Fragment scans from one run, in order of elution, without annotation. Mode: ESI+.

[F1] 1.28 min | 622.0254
186.9658 : 26
240.9998 : 46
248.9867 : 36
269.9301 : 24
282.9448 : 30
285.9554 : 47
287.9388 : 29
355.9557 : 20
413.9908 : 29
445.0788 : 5
452.8289 : 5
475.0019 : 27
486.1665 : 32
512.9244 : 30
534.9460 : 16
549.6575 : 25
550.9912 : 9
556.6471 : 14
557.7310 : 22
571.0104 : 28
579.8417 : 20
610.0665 : 12
622.0322 : 100

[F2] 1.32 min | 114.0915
106.6988 : 27
114.0901 : 100

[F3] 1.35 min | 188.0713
97.9691 : 15
123.0781 : 35
123.1200 : 23
143.0746 : 19
144.0273 : 32
144.0802 : 12
146.0581 : 100
147.0634 : 18
188.0681 : 59

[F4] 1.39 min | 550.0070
95.0108 : 54
217.9609 : 51
281.0518 : 28
342.9241 : 38
345.8088 : 9
355.1984 : 31
393.8564 : 39
395.7997 : 25
396.8207 : 41
396.8485 : 25
424.8563 : 5
438.8393 : 28
440.0186 : 34
450.8216 : 22
471.8960 : 44
512.9241 : 34
526.9929 : 100
527.4901 : 52
530.2573 : 44
545.9444 : 32

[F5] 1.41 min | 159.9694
80.9498 : 46
88.9301 : 36
97.9697 : 69
113.9605 : 43
115.9764 : 44
123.0825 : 46
131.9914 : 31
141.0865 : 44
141.9733 : 78
142.0515 : 5
145.0836 : 11
146.9597 : 30
159.9655 : 100

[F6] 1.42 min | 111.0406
87.0042 : 63
88.0230 : 100
91.0194 : 23
97.0308 : 41
99.0127 : 58
108.0190 : 69
108.9611 : 84
111.0419 : 42

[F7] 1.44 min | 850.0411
236.9587 : 23
245.9408 : 28
248.9145 : 19
279.1057 : 27
282.1261 : 24
319.9327 : 42
339.9370 : 29
358.9473 : 24
361.9439 : 25
370.9625 : 33
431.9456 : 16
451.9451 : 21
460.9914 : 14
552.0182 : 15
554.0049 : 21
563.9639 : 15
598.3589 : 25
655.9755 : 21
665.0767 : 21
675.9532 : 22
676.0057 : 20
693.9904 : 14
707.0385 : 18
738.8442 : 24
741.0558 : 23
741.9436 : 17
755.1542 : 24
759.7773 : 15
776.8972 : 13
807.9942 : 100
808.1055 : 20
808.1733 : 22
808.9921 : 35
809.0463 : 24
847.9536 : 18
850.0346 : 29

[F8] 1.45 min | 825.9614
210.9253 : 26
238.9519 : 21
245.8959 : 20
292.9460 : 25
300.9375 : 19
315.9173 : 22
335.9037 : 31
357.9424 : 18
359.9046 : 19
365.9448 : 15
366.9380 : 28
415.9061 : 19
426.8255 : 16
449.7376 : 16
449.8472 : 26
449.9105 : 26
469.9118 : 14
475.9511 : 16
487.9301 : 14
500.9074 : 17
516.8984 : 16
519.8856 : 27
565.9579 : 16
566.8331 : 21
581.9326 : 20
592.8671 : 19
708.9427 : 18
718.0704 : 18
737.0460 : 16
737.1053 : 13
773.6592 : 23
790.9227 : 21
795.7996 : 24
798.8082 : 17
823.0245 : 14
825.9676 : 100

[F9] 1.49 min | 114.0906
83.0342 : 30
94.0444 : 32
97.1032 : 21
114.0891 : 100

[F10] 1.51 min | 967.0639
229.2920 : 5
339.9452 : 37
401.4156 : 29
418.7406 : 24
477.8524 : 22
529.9872 : 39
545.7726 : 12
565.9578 : 26
580.2820 : 5
636.0658 : 5
654.2322 : 18
675.0953 : 33
756.0667 : 10
789.9948 : 43
792.6678 : 20
798.9036 : 36
812.8137 : 21
834.7913 : 25
846.5145 : 5
889.1258 : 29
891.9317 : 28
904.9270 : 16
909.9271 : 34
922.0062 : 100
922.2553 : 15
923.0201 : 75
923.0645 : 24
923.1671 : 43
923.7652 : 30
925.0042 : 31
928.0841 : 27
943.9819 : 44

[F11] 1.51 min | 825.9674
165.9194 : 24
227.0879 : 27
243.8999 : 20
245.8909 : 17
263.9120 : 20
265.8953 : 8
268.8793 : 18
274.8083 : 7
345.9124 : 24
358.9096 : 15
389.1287 : 21
433.9226 : 15
436.9341 : 12
469.9160 : 16
470.9077 : 23
478.9611 : 14
486.9205 : 11
493.9731 : 16
502.8222 : 11
535.0103 : 8
545.9537 : 19
559.9066 : 19
562.9681 : 17
581.9273 : 32
596.8814 : 14
606.8055 : 16
710.0121 : 22
716.6008 : 18
726.8811 : 25
732.1052 : 12
765.0024 : 29
784.8405 : 23
787.0920 : 21
822.9993 : 15
825.9663 : 100

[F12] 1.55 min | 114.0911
96.9584 : 12
114.0914 : 100

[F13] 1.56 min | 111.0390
74.9742 : 75
99.0138 : 100

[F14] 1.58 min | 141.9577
101.9901 : 73
102.9741 : 95
114.9703 : 100
118.0472 : 80
125.0943 : 86

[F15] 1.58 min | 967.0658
111.9698 : 19
250.9007 : 15
321.9236 : 45
361.9290 : 31
403.9010 : 32
433.9602 : 23
460.7740 : 27
511.5883 : 12
512.0560 : 9
543.9587 : 17
544.9606 : 20
553.9818 : 13
561.6345 : 22
588.0128 : 18
639.8570 : 35
655.9880 : 17
677.9861 : 24
688.7951 : 11
695.8301 : 24
717.8204 : 17
736.8466 : 23
750.7253 : 20
766.0260 : 10
774.6993 : 15
789.9951 : 52
790.1071 : 10
794.8413 : 32
803.4786 : 23
836.6882 : 28
870.7228 : 29
882.8071 : 37
921.0791 : 21
922.0083 : 100
922.1050 : 18
923.0231 : 21
923.6691 : 20

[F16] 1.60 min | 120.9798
84.9591 : 100
102.9726 : 97

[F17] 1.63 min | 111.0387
91.0270 : 66
96.0075 : 76
96.8840 : 68
99.0116 : 100
106.0119 : 47

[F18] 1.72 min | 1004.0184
87.0710 : 43
137.9215 : 5
151.0728 : 5
161.0219 : 46
161.0396 : 30
219.8169 : 5
413.9303 : 36
420.7323 : 29
433.7365 : 18
480.8121 : 26
528.1860 : 17
594.5674 : 5
628.3488 : 18
759.0270 : 43
790.0053 : 41
792.9816 : 17
849.0038 : 9
867.0195 : 15
870.0014 : 19
881.5317 : 28
890.9055 : 19
892.2291 : 22
929.7811 : 33
943.9933 : 100
944.9814 : 32
945.8524 : 16
945.9440 : 13
946.0052 : 34
946.8124 : 23
951.6386 : 22
960.2371 : 22
987.6823 : 17

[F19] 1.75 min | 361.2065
142.9367 : 28
163.0760 : 100
179.1025 : 27
186.0944 : 37
200.1703 : 22
204.0959 : 31
225.1182 : 37
238.1292 : 29
259.2791 : 4
361.2089 : 65

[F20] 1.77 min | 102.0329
79.0174 : 43
88.0243 : 100
91.0270 : 50
97.0278 : 47

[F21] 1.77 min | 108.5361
87.0022 : 100
90.9490 : 89
98.8585 : 20
98.9633 : 39
100.0719 : 42

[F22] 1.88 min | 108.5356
87.0042 : 100
96.0094 : 48

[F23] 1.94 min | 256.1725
89.0595 : 45
120.9984 : 48
163.0766 : 36
165.1292 : 35
177.1127 : 34
185.0868 : 31
221.1864 : 40
237.1515 : 44
239.1479 : 100
239.1793 : 14
240.1456 : 77
253.0842 : 5

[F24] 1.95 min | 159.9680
84.9600 : 47
97.9652 : 77
113.9630 : 100
116.9826 : 48
137.9869 : 17
138.0593 : 22
141.0915 : 47
159.9700 : 55

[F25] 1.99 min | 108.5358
89.5067 : 51
90.9455 : 72
98.5117 : 100
100.3903 : 18

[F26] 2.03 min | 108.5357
90.9511 : 15
97.5112 : 41
98.5102 : 100
106.4156 : 53
106.5202 : 53

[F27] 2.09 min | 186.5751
83.0831 : 21
101.9599 : 20
103.0246 : 15
111.0775 : 24
118.9647 : 21
129.0098 : 19
134.0457 : 21
142.0112 : 24
143.9724 : 18
152.0591 : 24
155.0322 : 22
157.0037 : 17
157.0311 : 29
157.0560 : 11
157.9841 : 18
158.0191 : 20
158.0466 : 6
165.0409 : 31
166.0614 : 100
167.1380 : 14
169.0788 : 18
170.1169 : 14
171.8273 : 21
174.0482 : 56
174.0677 : 30
175.0662 : 36
175.2236 : 12
176.1115 : 6
178.0983 : 9
178.2150 : 7
184.0499 : 26

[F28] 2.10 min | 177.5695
80.0420 : 5
117.9349 : 35
136.9544 : 30
141.9520 : 10
146.0069 : 45
148.0534 : 42
154.0511 : 57
158.9651 : 46
159.9682 : 63
160.0296 : 52
164.0657 : 42
166.0638 : 100
167.9923 : 27
175.0650 : 100

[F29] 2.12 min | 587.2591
183.0480 : 36
185.0409 : 25
191.0680 : 24
201.0542 : 38
203.0357 : 31
209.0759 : 25
219.0619 : 25
227.0730 : 26
227.7535 : 36
249.0651 : 26
268.0391 : 25
268.9153 : 24
269.1141 : 31
287.1399 : 26
289.1105 : 23
297.1420 : 56
305.1177 : 31
308.0764 : 35
312.9207 : 34
313.1097 : 64
329.1144 : 50
330.1213 : 23
333.0860 : 24
336.0640 : 33
354.0754 : 23
356.0757 : 26
373.1007 : 28
415.1185 : 23
450.1823 : 30
450.6783 : 24
454.4293 : 29
470.0196 : 26
501.1299 : 28
501.2144 : 27
585.0999 : 23
587.2560 : 100

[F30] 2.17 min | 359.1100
155.1387 : 31
163.0727 : 100
163.0996 : 22
164.0760 : 32
181.0483 : 26
185.0248 : 35
199.9370 : 17
203.0408 : 40
210.0746 : 24
223.0857 : 24
273.0221 : 32
277.1499 : 31
288.8977 : 22
289.1039 : 24
301.1412 : 10
305.1977 : 24
341.2258 : 32
343.0901 : 18
344.0149 : 12
349.1441 : 33
350.1217 : 25
357.0857 : 17

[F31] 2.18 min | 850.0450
254.1038 : 23
299.9247 : 20
319.9401 : 24
321.9700 : 28
339.9307 : 23
340.1948 : 17
352.1631 : 20
353.0963 : 21
368.9974 : 18
393.8252 : 20
424.9346 : 19
467.9922 : 19
470.9512 : 21
503.1035 : 16
505.4918 : 27
554.0193 : 22
563.9785 : 32
583.9660 : 18
593.3613 : 23
609.8852 : 22
613.4053 : 26
641.8701 : 20
650.7951 : 25
667.3141 : 19
670.3628 : 20
676.9670 : 30
692.8916 : 26
725.7621 : 20
747.1296 : 21
808.0029 : 100
808.1173 : 21
808.1646 : 23
808.9952 : 37
809.2140 : 26
810.0192 : 22
850.0431 : 58

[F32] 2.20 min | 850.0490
191.0406 : 26
227.9216 : 40
308.9633 : 15
319.9329 : 22
332.9701 : 25
347.9268 : 27
359.9538 : 18
389.9411 : 17
403.9290 : 25
413.0572 : 25
414.9380 : 22
425.9842 : 21
430.1258 : 29
431.9376 : 30
445.8174 : 22
469.9681 : 21
515.9906 : 38
526.9807 : 18
543.9541 : 17
564.9938 : 27
565.9724 : 23
592.0883 : 18
604.8342 : 22
633.8823 : 19
643.1348 : 22
670.9135 : 25
675.9778 : 24
676.9927 : 21
694.3784 : 34
697.0262 : 16
699.1586 : 23
711.0936 : 19
749.1467 : 24
807.9951 : 100
808.9911 : 23
850.0562 : 55

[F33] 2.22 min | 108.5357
87.0042 : 100
96.0082 : 42
96.0620 : 19
98.0144 : 43

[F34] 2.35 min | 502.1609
155.0891 : 26
159.0904 : 19
172.0279 : 18
191.0267 : 23
222.8303 : 3
253.2076 : 16
263.0408 : 20
266.9239 : 25
317.0862 : 33
331.9695 : 17
334.1534 : 12
355.1047 : 7
373.1288 : 11
395.2661 : 3
410.8217 : 18
413.1539 : 13
419.2289 : 18
437.2251 : 18
468.2757 : 24
471.1320 : 8
477.5396 : 19
478.7828 : 22
481.1432 : 24
483.1467 : 14
495.0827 : 6
499.1603 : 14
500.0490 : 34
500.2446 : 11
502.1599 : 100

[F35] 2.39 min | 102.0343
88.0191 : 86
97.0249 : 100

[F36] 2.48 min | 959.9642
164.9198 : 30
269.0326 : 39
330.2441 : 30
332.0963 : 29
335.2882 : 35
341.2807 : 52
383.1366 : 26
406.0891 : 28
409.1956 : 22
418.1185 : 19
469.8687 : 25
501.1654 : 23
522.9313 : 28
530.0240 : 21
531.0862 : 36
543.2215 : 42
569.1356 : 23
610.0369 : 38
612.9224 : 21
630.1238 : 20
634.0971 : 28
637.0289 : 23
658.1890 : 23
701.8046 : 30
728.3612 : 28
770.3893 : 35
781.2972 : 40
812.2019 : 30
815.1279 : 33
879.0424 : 28
902.0949 : 21
915.8975 : 21
917.4142 : 31
922.0261 : 23
957.9770 : 31
959.9635 : 100

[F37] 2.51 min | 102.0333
82.5386 : 65
84.9654 : 39
88.0251 : 100
88.5238 : 51
90.5250 : 47
99.5316 : 81

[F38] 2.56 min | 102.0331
79.0190 : 52
88.0212 : 96
97.0299 : 100

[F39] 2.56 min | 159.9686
97.9691 : 48
112.9585 : 20
113.9706 : 21
125.9863 : 21
141.9852 : 26
159.9719 : 100

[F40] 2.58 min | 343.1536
160.1276 : 27
163.0757 : 100
181.1139 : 16
211.0783 : 27
220.9529 : 18
241.0182 : 15
263.1666 : 27
273.1796 : 12
282.9982 : 18
283.1454 : 34
295.0934 : 20
297.0978 : 26
310.2784 : 22
324.1887 : 18
326.0186 : 24
327.0188 : 27
341.0824 : 20

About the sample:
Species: Homo sapiens
Acquired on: maXis
Material: skin swab, Armpit
Treatment: personal products resumed
Clinical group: healthy
Time: week 8
Method: C18 positive ESI, maXis Q-TOF
Data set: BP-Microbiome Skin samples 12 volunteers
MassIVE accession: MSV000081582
